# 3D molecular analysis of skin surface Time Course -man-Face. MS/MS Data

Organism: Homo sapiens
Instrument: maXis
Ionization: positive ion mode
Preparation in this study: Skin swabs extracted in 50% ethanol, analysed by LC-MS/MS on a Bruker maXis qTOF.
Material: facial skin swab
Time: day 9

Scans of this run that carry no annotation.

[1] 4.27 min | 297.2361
[94.9449,488]|[127.8748,433]|[136.8427,577]|[154.0728,466]|[163.1356,477]|[187.0510,377]|[218.0747,355]|[223.0969,333]|[226.8674,211]|[237.1102,477]|[239.1742,155]|[257.2411,999]|[258.2677,400]|[275.2540,433]|[297.2357,411]

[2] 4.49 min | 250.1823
[121.0304,520]|[149.0618,428]|[183.1346,418]|[202.7864,336]|[205.1272,469]|[206.1275,520]|[214.9117,296]|[231.2227,560]|[232.9480,255]|[233.1171,999]|[234.1234,479]|[234.1494,367]

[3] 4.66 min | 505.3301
[221.1572,421]|[222.0546,63]|[233.9639,158]|[250.1788,379]|[270.9779,347]|[273.7337,337]|[276.8511,358]|[299.1772,326]|[311.1861,337]|[381.0427,410]|[388.9115,400]|[397.2890,221]|[398.9212,126]|[435.1808,189]|[446.2825,221]|[462.1249,463]|[466.1039,389]|[485.3601,315]|[505.3324,999]

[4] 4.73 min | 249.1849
[83.9658,360]|[123.0859,524]|[135.0002,524]|[135.0475,737]|[139.0376,360]|[159.8174,82]|[163.2144,770]|[171.1400,590]|[172.8680,98]|[193.1124,884]|[215.0870,999]|[227.0893,508]|[227.2572,82]|[233.1234,622]|[235.1741,966]|[247.1283,606]|[247.1658,573]|[247.2378,475]

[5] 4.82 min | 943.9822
[158.9654,517]|[188.0020,620]|[262.8263,655]|[335.9052,706]|[508.5904,500]|[511.7597,620]|[562.5846,672]|[569.3698,672]|[577.8547,465]|[601.0773,827]|[674.8804,689]|[717.7471,465]|[730.9457,482]|[743.7543,569]|[799.4516,999]|[808.4810,741]|[845.2385,534]|[849.7579,569]|[886.0272,758]|[892.0922,741]|[912.8273,672]|[941.5223,482]

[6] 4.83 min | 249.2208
[135.0534,877]|[192.9463,122]|[206.0647,795]|[206.1476,184]|[209.0353,999]|[209.9542,979]

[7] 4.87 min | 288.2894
[203.0614,85]|[239.2724,82]|[247.1374,102]|[253.1466,97]|[257.2449,65]|[286.2825,73]|[286.3257,39]|[288.2903,999]

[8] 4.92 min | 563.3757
[226.9482,291]|[243.1240,222]|[272.0831,153]|[288.9216,333]|[301.1737,395]|[330.0580,229]|[360.8618,291]|[385.8911,236]|[393.2252,146]|[399.2750,243]|[430.9064,139]|[444.8792,229]|[453.1749,298]|[478.0693,236]|[480.0785,270]|[521.3996,173]|[536.5049,319]|[540.9583,215]|[563.3801,999]

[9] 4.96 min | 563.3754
[173.0695,139]|[174.9335,172]|[177.1121,109]|[227.0352,169]|[255.2411,205]|[297.2250,159]|[310.2668,189]|[325.2359,116]|[344.9351,218]|[357.1473,139]|[412.9882,139]|[415.2401,122]|[421.8282,169]|[430.9361,126]|[437.0636,162]|[472.7836,146]|[475.6702,165]|[520.8453,149]|[540.0698,129]|[561.1929,112]|[561.3228,116]|[563.3734,999]

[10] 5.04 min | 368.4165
[117.0992,741]|[121.1044,741]|[154.0876,844]|[175.0363,775]|[215.0637,947]|[232.1045,792]|[257.1143,999]|[280.1642,775]|[285.1888,896]|[299.2083,741]|[301.2188,672]|[302.1487,775]|[312.9125,947]|[325.1410,689]|[345.2162,741]|[346.2447,810]|[350.0925,758]|[350.3160,792]|[355.0667,913]|[366.1538,913]|[366.2051,982]|[366.7500,878]

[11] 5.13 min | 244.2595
[91.1229,698]|[106.9480,507]|[135.0510,603]|[135.0928,999]|[135.9872,159]|[149.0401,476]|[151.0784,476]|[154.1320,539]|[161.0148,634]|[174.0161,777]|[179.1416,698]|[183.0278,412]|[183.1463,571]|[185.1206,539]|[188.9750,492]|[199.0991,761]|[208.1730,492]|[209.0815,698]|[221.1570,857]|[226.1874,761]|[229.0310,825]

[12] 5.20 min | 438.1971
[92.0600,700]|[193.1151,437]|[197.1073,425]|[226.9692,362]|[249.0311,337]|[269.8651,362]|[303.1874,337]|[312.1242,625]|[325.2018,562]|[325.2342,999]|[326.9054,337]|[333.2187,175]|[356.1851,475]|[358.3897,212]|[371.1697,524]|[380.2272,437]|[392.8306,187]|[392.8661,512]|[401.2700,400]|[425.2039,437]|[435.9492,562]|[436.2111,387]

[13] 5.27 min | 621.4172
[221.9300,80]|[228.7960,74]|[279.9794,101]|[307.8665,86]|[336.9311,94]|[383.3188,68]|[386.7909,57]|[415.9136,84]|[423.1577,60]|[446.4464,72]|[447.1153,64]|[455.1855,80]|[471.1621,70]|[538.0458,66]|[538.9557,82]|[549.2342,72]|[575.9952,72]|[601.4435,74]|[602.8305,74]|[618.0349,78]|[619.6788,80]|[621.4165,999]

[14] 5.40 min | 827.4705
[244.9302,126]|[290.1372,142]|[319.8543,194]|[349.2733,166]|[404.1293,213]|[437.1939,999]|[438.1963,458]|[445.8491,174]|[453.1677,178]|[460.7947,158]|[553.1027,122]|[579.1038,146]|[602.7079,130]|[609.0521,154]|[677.3900,170]|[689.6232,158]|[690.9566,122]|[734.7384,130]|[738.5900,142]|[767.7182,158]|[784.4349,190]|[785.6172,237]

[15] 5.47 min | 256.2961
[103.0789,701]|[125.0898,807]|[160.1394,659]|[167.1458,871]|[174.9650,276]|[187.1651,977]|[199.1663,723]|[203.9813,935]|[213.0483,786]|[216.0365,893]|[217.9569,128]|[219.1809,510]|[220.2135,425]|[223.1264,914]|[238.2575,999]

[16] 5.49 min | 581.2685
[250.1849,599]|[261.1252,389]|[270.9875,484]|[283.0092,410]|[284.8894,494]|[299.1942,358]|[299.2527,536]|[337.2305,337]|[344.9829,505]|[384.1841,210]|[398.1103,284]|[419.1424,368]|[437.1798,252]|[438.1875,526]|[495.1561,515]|[510.1174,294]|[517.0862,347]|[539.2511,379]|[567.2818,484]|[578.4000,431]|[581.2640,999]|[581.2721,252]

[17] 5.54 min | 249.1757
[107.9671,463]|[135.0496,999]|[136.0520,577]|[150.9644,51]|[167.0634,340]|[174.0529,505]|[237.7508,350]|[247.1718,474]

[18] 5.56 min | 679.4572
[135.0024,99]|[182.8525,95]|[225.0182,174]|[293.1725,130]|[332.8624,123]|[379.1758,102]|[438.2040,136]|[440.8536,116]|[463.1903,78]|[505.3186,75]|[529.8132,130]|[542.9269,112]|[566.8314,136]|[569.1271,92]|[588.3023,130]|[591.2266,95]|[614.7483,68]|[615.1086,153]|[623.3350,150]|[648.1140,112]|[650.7972,99]|[679.4590,999]

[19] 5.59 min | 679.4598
[298.9155,132]|[300.9319,179]|[300.9734,123]|[334.1238,102]|[347.8948,238]|[402.8143,157]|[411.3031,208]|[415.3251,183]|[434.8610,153]|[438.2043,145]|[448.2185,157]|[472.9003,123]|[473.1514,174]|[496.9782,111]|[558.4238,119]|[561.7917,204]|[561.8625,111]|[567.0261,136]|[611.4813,234]|[677.2453,123]|[677.4940,123]|[679.4622,999]

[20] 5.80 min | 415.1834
[107.0859,387]|[119.0846,387]|[159.9658,469]|[204.0696,612]|[303.1977,235]|[309.0480,245]|[331.2161,459]|[333.6765,336]|[337.1978,347]|[353.3285,306]|[359.1134,438]|[361.0207,347]|[365.4017,357]|[371.1654,275]|[372.1515,398]|[372.1822,255]|[376.2248,245]|[383.4396,224]|[387.2215,408]|[413.1863,357]|[413.2695,999]|[413.3198,357]

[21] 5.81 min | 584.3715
[156.9518,537]|[232.9663,627]|[243.9377,492]|[245.1422,447]|[278.8848,507]|[287.9650,447]|[311.9343,462]|[340.9250,507]|[406.3453,656]|[419.8479,761]|[475.8829,492]|[475.9827,89]|[477.2211,462]|[491.1211,522]|[515.2371,418]|[554.3770,552]|[557.2158,537]|[565.7236,403]|[581.3622,999]|[581.8759,268]|[582.0919,328]|[582.3704,537]

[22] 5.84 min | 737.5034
[135.0556,220]|[201.0442,248]|[244.8898,310]|[274.8806,277]|[278.1406,220]|[343.1223,237]|[387.2487,316]|[415.0776,226]|[421.2354,220]|[447.8940,237]|[456.3112,220]|[483.3798,260]|[519.2881,226]|[549.4531,260]|[600.4965,282]|[620.8383,231]|[638.9303,248]|[660.7821,220]|[669.3796,243]|[670.7913,265]|[692.7733,220]|[737.5087,999]

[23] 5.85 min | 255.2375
[80.9153,100]|[97.0705,233]|[111.1167,649]|[137.1454,999]|[165.1678,583]|[170.1337,83]|[207.1431,682]|[237.1835,599]|[252.9946,483]|[253.1402,566]|[253.1782,849]

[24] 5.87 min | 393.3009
[149.0294,999]|[167.0327,527]|[237.1806,307]|[279.1475,351]|[292.9240,472]|[310.1652,450]|[329.1908,384]|[350.1892,472]|[358.8721,340]|[365.2116,538]|[385.4612,88]|[389.3551,428]|[390.6837,274]|[390.7466,384]|[390.9984,132]|[391.1716,220]|[391.2031,373]

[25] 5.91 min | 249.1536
[74.8994,666]|[119.0888,555]|[123.0813,647]|[135.0525,740]|[136.0566,999]|[167.9959,647]|[175.0333,962]|[205.1198,611]|[207.1315,925]

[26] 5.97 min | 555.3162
[91.9072,145]|[177.0324,246]|[201.2106,232]|[226.9539,290]|[287.2052,290]|[289.1502,999]|[290.1642,261]|[291.2399,246]|[352.8755,195]|[353.9377,326]|[362.9059,210]|[366.1169,311]|[388.9305,188]|[422.8748,239]|[451.8407,253]|[486.8514,297]|[487.1017,282]|[508.9579,174]|[510.9625,348]|[524.8449,239]|[536.5043,290]|[553.2944,290]

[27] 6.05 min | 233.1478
[101.9022,819]|[109.9888,440]|[125.0545,919]|[161.1384,679]|[175.1363,500]|[187.9202,120]|[199.0231,599]|[231.0811,999]|[233.1517,699]

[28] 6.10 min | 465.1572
[135.0880,444]|[165.0860,699]|[185.9038,533]|[187.9829,466]|[193.8958,411]|[229.1904,433]|[237.1498,511]|[249.1912,433]|[262.9230,311]|[279.0210,344]|[281.0293,533]|[293.1658,400]|[357.1321,444]|[371.1642,544]|[397.2296,400]|[397.2967,544]|[418.8655,577]|[425.2318,522]|[428.2291,422]|[458.8445,422]|[463.3057,411]|[465.1585,999]

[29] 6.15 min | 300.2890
[143.0677,886]|[180.8717,338]|[188.1056,451]|[189.0732,596]|[195.1198,644]|[209.8186,97]|[240.0735,371]|[257.1496,644]|[257.2548,902]|[258.2482,999]|[280.9124,564]|[282.2833,693]|[283.2767,805]|[298.0729,451]|[298.3547,628]

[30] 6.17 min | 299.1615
[107.0281,177]|[124.0304,191]|[135.0371,209]|[194.8974,304]|[204.1913,177]|[221.1122,218]|[227.0709,213]|[233.0724,268]|[233.1758,209]|[239.2409,182]|[239.2600,227]|[248.9177,182]|[256.2657,173]|[257.2454,204]|[258.2480,173]|[261.1830,195]|[270.8236,177]|[271.1283,173]|[279.2369,195]|[282.2784,336]|[297.2445,182]|[299.1623,999]

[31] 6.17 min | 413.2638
[90.9575,438]|[163.0820,190]|[233.0390,124]|[249.1721,380]|[258.9330,140]|[277.9314,256]|[289.9168,281]|[299.1631,999]|[299.7624,107]|[303.2217,371]|[310.3015,429]|[345.1159,281]|[347.2155,297]|[354.2566,215]|[371.1542,388]|[372.1703,107]|[374.3852,132]|[378.1842,297]|[393.2010,330]|[397.2766,380]|[411.0929,281]|[413.2679,528]

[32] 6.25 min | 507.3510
[217.0705,568]|[269.1723,725]|[284.9904,627]|[294.9338,920]|[359.7776,705]|[371.1577,783]|[377.2077,999]|[394.8964,627]|[414.9481,744]|[434.2014,646]|[437.1759,548]|[439.1454,999]|[441.1299,646]|[455.2874,823]|[459.9069,862]|[464.1207,607]|[464.1936,725]|[491.4079,529]|[500.9574,666]|[504.2727,744]|[505.4265,666]|[507.3446,764]

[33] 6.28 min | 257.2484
[107.8886,775]|[109.0951,637]|[111.1000,758]|[124.1215,861]|[125.0901,603]|[149.0497,672]|[159.1386,930]|[169.9728,379]|[219.2121,792]|[224.1832,999]

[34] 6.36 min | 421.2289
[124.1237,141]|[149.0278,141]|[216.9210,87]|[220.9437,111]|[269.9958,102]|[273.9444,108]|[288.9182,159]|[300.1073,159]|[312.1276,105]|[321.1301,102]|[341.2779,123]|[353.1751,117]|[358.1974,114]|[367.9934,144]|[368.8988,96]|[373.1312,135]|[392.1484,87]|[400.1224,102]|[401.1702,96]|[419.1840,252]|[419.2445,177]|[421.2333,999]

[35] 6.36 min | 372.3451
[139.1362,436]|[140.9568,799]|[144.1674,581]|[193.1648,690]|[199.0540,545]|[210.1821,509]|[258.2004,854]|[268.2653,963]|[269.2637,581]|[281.2630,817]|[292.1954,636]|[299.2603,563]|[319.3101,999]|[331.7669,745]|[335.2781,527]|[338.8921,690]|[354.2943,781]|[354.3243,672]|[355.2878,254]|[367.1996,418]|[370.1039,454]|[372.3496,726]

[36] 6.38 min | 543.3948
[158.9604,362]|[228.1247,516]|[230.0742,406]|[243.9626,626]|[269.0286,494]|[299.0670,516]|[391.8961,450]|[413.2712,450]|[434.8942,252]|[456.1243,307]|[474.9368,516]|[481.4697,560]|[489.9749,461]|[498.4908,999]|[507.1506,428]|[509.9962,439]|[510.3424,692]|[523.2554,362]|[540.3553,560]|[540.8470,516]|[540.8841,648]|[541.8751,450]

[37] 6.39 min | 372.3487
[97.0491,999]|[159.1915,618]|[163.0391,634]|[204.8582,333]|[214.1803,603]|[223.1565,650]|[235.0400,270]|[236.9050,238]|[240.1911,206]|[266.1313,349]|[268.2623,682]|[283.2596,507]|[301.1602,666]|[305.9108,492]|[319.3069,650]|[333.1936,824]|[337.2969,555]|[352.3307,603]|[369.2893,539]|[369.3199,349]|[370.2844,555]|[370.4146,587]

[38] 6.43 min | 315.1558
[105.0341,573]|[135.0533,679]|[173.0720,586]|[179.0934,693]|[189.0459,519]|[204.1377,533]|[216.1740,400]|[222.9480,626]|[242.9128,573]|[249.1502,426]|[267.1677,599]|[269.0970,346]|[271.9418,546]|[273.1838,519]|[275.1579,972]|[279.8793,400]|[296.0970,546]|[298.0935,400]|[305.9103,506]|[307.1892,599]|[313.2347,999]|[313.3101,533]

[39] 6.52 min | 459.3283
[195.0727,999]|[203.0842,654]|[260.1326,726]|[280.0960,109]|[287.1449,436]|[301.1324,708]|[303.1736,545]|[309.9164,272]|[313.2646,672]|[325.8626,563]|[347.9990,672]|[368.1463,618]|[372.1516,818]|[414.1782,672]|[433.1860,599]|[457.2261,618]|[457.2602,672]|[457.3112,218]|[457.3438,599]

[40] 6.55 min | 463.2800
[151.0415,462]|[163.1100,596]|[237.0853,656]|[269.9531,611]|[315.1694,373]|[343.1923,313]|[349.1803,388]|[375.2061,537]|[381.2327,432]|[385.2928,626]|[413.2710,537]|[419.1709,537]|[419.2157,641]|[420.1789,999]|[421.1863,462]|[423.3458,731]|[429.2097,656]|[440.1645,343]|[440.2438,715]|[460.2993,492]|[461.1451,238]|[461.2819,477]

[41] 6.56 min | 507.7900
[210.1099,639]|[233.9058,492]|[235.1342,508]|[314.8091,705]|[348.2734,754]|[351.1990,541]|[355.1976,606]|[369.1394,459]|[371.1579,737]|[386.3053,524]|[419.1831,606]|[436.3271,508]|[437.1946,901]|[438.8543,639]|[439.1545,639]|[460.2181,770]|[463.2504,688]|[485.1492,541]|[486.1492,492]|[503.8032,492]|[504.8222,999]|[505.7797,508]

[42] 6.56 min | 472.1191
[109.0701,718]|[150.0061,982]|[158.9754,807]|[172.1112,701]|[201.1035,736]|[210.1127,877]|[218.1038,824]|[269.9564,631]|[292.1408,982]|[313.8704,718]|[315.1305,508]|[351.1244,736]|[355.2276,666]|[413.2669,649]|[435.2219,718]|[441.2843,999]|[441.7610,788]|[449.7365,736]|[468.0908,718]|[469.3447,631]|[470.3263,701]|[470.3844,508]

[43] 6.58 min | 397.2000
[92.8658,448]|[107.0818,379]|[119.0912,577]|[128.0639,465]|[129.0591,241]|[139.1386,525]|[155.0923,301]|[199.1244,379]|[206.9486,448]|[207.1064,517]|[208.1041,241]|[240.0183,336]|[254.1104,319]|[263.1226,999]|[264.1282,396]|[288.9183,336]|[296.2925,319]|[345.0683,284]|[357.1515,646]|[358.1454,439]|[371.2154,293]|[393.9716,422]

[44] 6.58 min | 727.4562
[199.0923,153]|[226.9587,128]|[234.1710,149]|[288.1441,221]|[331.1692,153]|[371.1541,136]|[375.1949,162]|[376.2095,204]|[435.1726,174]|[469.3625,149]|[479.2365,162]|[556.7745,123]|[603.3098,247]|[631.9271,119]|[641.3664,264]|[642.3430,132]|[659.3817,187]|[660.7930,123]|[660.9158,221]|[665.4108,136]|[705.9906,136]|[727.4561,999]

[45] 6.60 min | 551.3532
[140.0721,117]|[155.0699,136]|[156.0852,123]|[199.0962,123]|[215.0927,117]|[221.0355,123]|[231.1199,136]|[232.1256,187]|[234.9543,130]|[235.2381,120]|[271.1531,149]|[288.9250,107]|[303.1562,111]|[322.7443,142]|[418.8901,133]|[422.8835,136]|[457.5240,130]|[465.2448,130]|[534.0644,111]|[548.3716,149]|[548.8424,149]|[551.3490,999]

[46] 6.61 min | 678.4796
[132.9797,999]|[134.9979,815]|[151.0024,856]|[226.9511,632]|[314.9965,734]|[335.2563,856]|[369.2009,754]|[394.8094,815]|[398.9131,754]|[402.3072,673]|[403.8456,734]|[407.1320,795]|[413.2551,754]|[426.8875,693]|[483.3101,734]|[531.0559,856]|[567.1400,714]|[597.3145,714]|[632.0969,693]|[632.3221,876]|[675.5424,897]|[676.8570,795]

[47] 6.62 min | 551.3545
[127.0365,145]|[142.0615,86]|[144.0360,76]|[156.0802,72]|[188.1140,108]|[199.0947,74]|[200.0944,70]|[211.8533,86]|[215.0898,108]|[216.0980,82]|[243.1177,112]|[278.8980,80]|[285.2693,67]|[331.1654,101]|[440.1940,74]|[465.2493,118]|[486.8520,72]|[489.1602,74]|[495.9672,74]|[524.3350,86]|[532.6440,110]|[551.3557,999]

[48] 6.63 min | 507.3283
[127.0410,105]|[155.0663,107]|[171.0644,85]|[215.0893,95]|[219.2194,93]|[243.1084,95]|[257.2482,79]|[298.2484,83]|[357.3466,113]|[361.4027,81]|[371.1500,97]|[381.1835,87]|[405.1545,83]|[421.2271,95]|[435.2180,93]|[452.7281,109]|[466.3229,93]|[470.8813,95]|[485.2942,89]|[504.3218,97]|[505.3280,89]|[507.3296,999]

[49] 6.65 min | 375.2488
[139.9614,13]|[214.2601,13]|[222.0011,26]|[252.9408,135]|[271.7350,13]|[285.8813,106]|[306.8823,82]|[313.1622,90]|[326.0672,135]|[329.2556,72]|[373.1772,127]|[375.2497,999]

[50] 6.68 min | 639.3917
[157.1763,95]|[215.0782,159]|[224.1057,135]|[226.9572,156]|[250.1819,152]|[272.9965,112]|[284.8997,115]|[306.8441,129]|[312.3070,193]|[331.2125,132]|[341.0831,139]|[346.2375,98]|[365.1278,105]|[495.0014,98]|[550.8306,139]|[553.2903,288]|[573.3852,91]|[605.0511,129]|[617.3621,183]|[636.3925,98]|[637.4625,129]|[639.3998,999]

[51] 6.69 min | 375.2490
[99.0157,10]|[134.1736,59]|[141.0940,73]|[147.8882,101]|[231.7347,80]|[247.0188,51]|[263.1363,51]|[270.2675,66]|[309.8920,26]|[310.0672,23]|[312.3810,56]|[331.2598,79]|[333.2987,40]|[368.1311,40]|[373.1814,42]|[375.2522,999]

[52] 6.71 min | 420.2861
[185.0961,290]|[226.9453,193]|[237.8063,48]|[243.9347,218]|[258.2804,443]|[285.1383,290]|[320.0290,48]|[321.0196,298]|[329.1909,346]|[331.2234,443]|[339.1817,330]|[363.8550,290]|[382.1002,121]|[418.2020,274]|[418.3648,258]|[420.2815,999]

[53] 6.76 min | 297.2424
[121.1042,394]|[145.1199,275]|[153.0514,449]|[157.0988,358]|[227.0709,229]|[257.2480,110]|[258.1554,330]|[275.1776,247]|[280.2256,247]|[281.2394,156]|[295.2139,229]|[297.2434,999]

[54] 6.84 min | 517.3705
[243.9440,179]|[263.1265,142]|[292.3248,32]|[311.0947,61]|[333.2768,138]|[377.2177,114]|[434.1931,93]|[438.1877,77]|[439.5178,248]|[449.1841,130]|[469.1510,146]|[474.9455,150]|[475.0714,158]|[475.3100,85]|[505.3326,106]|[509.8930,162]|[514.6003,215]|[514.6545,150]|[515.2687,110]|[517.3708,999]

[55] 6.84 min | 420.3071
[193.9817,905]|[216.9239,830]|[226.9512,584]|[253.1530,867]|[282.9010,867]|[284.9971,245]|[289.9578,490]|[309.8813,697]|[311.2387,509]|[325.2269,848]|[329.2233,811]|[342.2714,490]|[353.0143,566]|[363.1833,641]|[365.3257,716]|[373.1274,848]|[387.7701,961]|[388.2444,999]|[391.1440,358]|[405.2548,453]|[406.3573,716]|[418.2834,603]

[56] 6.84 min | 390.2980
[121.0277,387]|[149.0262,408]|[151.0269,344]|[218.8335,365]|[232.0832,408]|[253.1214,301]|[325.0331,580]|[325.2018,150]|[331.2162,376]|[344.8427,64]|[349.1825,430]|[375.3760,64]|[388.3937,999]

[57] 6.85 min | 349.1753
[158.9655,140]|[160.9288,75]|[171.1061,94]|[177.1094,90]|[193.8238,105]|[210.1937,94]|[227.0322,79]|[227.2182,110]|[232.1469,88]|[235.1160,107]|[236.9599,127]|[262.1331,75]|[282.9144,114]|[293.1216,90]|[302.2213,105]|[302.2524,88]|[304.2679,81]|[319.1217,118]|[333.8948,94]|[347.1818,77]|[347.2567,77]|[349.1776,999]

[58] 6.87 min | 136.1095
[121.0879,999]|[122.0876,367]|[136.1109,989]

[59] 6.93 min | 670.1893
[174.1157,392]|[207.0028,277]|[218.9748,357]|[226.9481,384]|[347.1712,437]|[347.6943,580]|[353.3022,321]|[392.3177,285]|[409.8229,294]|[413.2589,366]|[428.2949,339]|[466.1157,999]|[467.1146,437]|[468.1046,624]|[565.2690,303]|[566.8790,285]|[589.8919,312]|[604.1063,330]|[612.3181,330]|[623.3353,294]|[659.4833,339]|[667.3369,419]

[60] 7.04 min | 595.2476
[136.1242,768]|[230.1951,476]|[230.9295,415]|[286.8416,353]|[289.1282,584]|[315.0214,507]|[322.9590,815]|[381.6686,77]|[413.2568,661]|[440.7206,307]|[472.7189,92]|[483.3235,384]|[496.8234,415]|[499.3197,307]|[505.9325,815]|[551.9338,599]|[562.8777,538]|[577.6638,277]|[593.2230,569]|[595.2556,999]

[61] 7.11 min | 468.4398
[102.0931,158]|[205.1000,155]|[214.1188,116]|[251.2659,103]|[288.8740,187]|[300.9180,177]|[311.2948,135]|[314.1914,122]|[319.1037,113]|[351.2512,110]|[363.0275,97]|[369.3345,126]|[395.1454,184]|[425.5231,103]|[428.1510,103]|[444.1739,132]|[451.3969,155]|[465.9617,174]|[466.1207,106]|[466.3222,255]|[466.8128,213]|[468.4364,999]

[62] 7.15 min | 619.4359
[226.9480,328]|[279.9861,168]|[331.9701,233]|[332.9100,262]|[335.1945,292]|[341.2412,139]|[362.9255,284]|[363.0771,343]|[374.3203,146]|[400.1226,168]|[428.2705,211]|[439.9019,226]|[443.3316,248]|[551.9478,306]|[558.6263,226]|[584.3867,627]|[585.4053,292]|[608.8907,190]|[612.9935,197]|[617.3792,262]|[617.4329,190]|[619.4350,999]

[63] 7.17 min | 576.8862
[226.9633,634]|[244.2363,711]|[304.2593,749]|[309.2196,999]|[311.9274,903]|[314.8801,538]|[357.1512,653]|[371.1655,615]|[373.9084,500]|[378.8779,615]|[397.3089,846]|[398.8696,673]|[424.8751,634]|[430.9231,653]|[442.8666,865]|[444.8710,769]|[509.0082,731]|[534.0508,596]|[535.0125,692]|[536.0242,731]|[573.4283,577]|[574.2818,634]
